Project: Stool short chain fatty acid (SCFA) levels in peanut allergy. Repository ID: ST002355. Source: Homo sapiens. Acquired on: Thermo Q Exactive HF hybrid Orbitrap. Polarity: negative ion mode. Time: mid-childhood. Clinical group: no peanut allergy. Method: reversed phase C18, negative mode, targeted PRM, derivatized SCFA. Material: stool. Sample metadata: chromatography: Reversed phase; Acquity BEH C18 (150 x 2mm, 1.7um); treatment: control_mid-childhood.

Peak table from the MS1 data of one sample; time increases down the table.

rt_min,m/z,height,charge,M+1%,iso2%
9.96,299.1601,1.4e4,-,-,-
9.97,297.2441,6.6e3,-,-,-
9.97,325.2885,5.8e3,-,-,-
9.97,174.9963,5.5e3,-,-,-
9.97,266.0785,8.6e3,-,-,-
9.97,157.8714,5.8e3,-,-,-
9.97,161.9128,3.9e3,-,-,-
9.97,196.9464,1.3e4,-,-,-
9.97,173.1176,4.3e3,-,-,-
9.99,171.8311,5.5e3,-,-,-
9.99,322.8934,3.9e3,-,-,-
9.99,343.8938,3.8e3,-,-,-
9.99,343.1587,5.6e3,-,-,-
9.99,379.8212,4.3e3,-,-,-
9.99,432.8654,4.2e3,-,-,-
9.99,251.1264,1.4e4,-,-,-
9.99,331.0799,5.8e3,-,-,-
9.99,198.9661,5.0e3,-,-,-
9.99,171.0268,3.9e3,-,-,-
9.99,333.1356,3.8e3,-,-,-
10.00,279.1803,4.2e3,-,-,-
10.00,327.1273,4.0e3,-,-,-
10.00,174.9257,3.8e3,-,-,-
10.00,235.9899,8.1e3,-,-,-
10.00,345.1557,5.3e3,-,-,-
10.00,160.9146,3.9e3,-,-,-
10.01,375.1817,6.0e3,-,-,-
10.01,337.8890,4.0e3,-,-,-
10.01,271.9246,3.8e3,-,-,-
10.01,329.1760,1.4e4,-,-,-
10.01,345.1717,1.1e4,-,-,-
10.01,488.1178,5.1e3,-,-,-
10.01,283.9471,4.9e3,-,-,-
10.02,179.8917,4.5e3,-,-,-
10.02,258.9363,4.4e3,-,-,-
10.02,199.0971,3.7e3,-,-,-
10.02,171.8312,5.8e3,-,-,-
10.02,325.0803,5.5e3,-,-,-
10.02,322.9046,5.3e3,-,-,-
10.02,363.8762,4.0e3,-,-,-
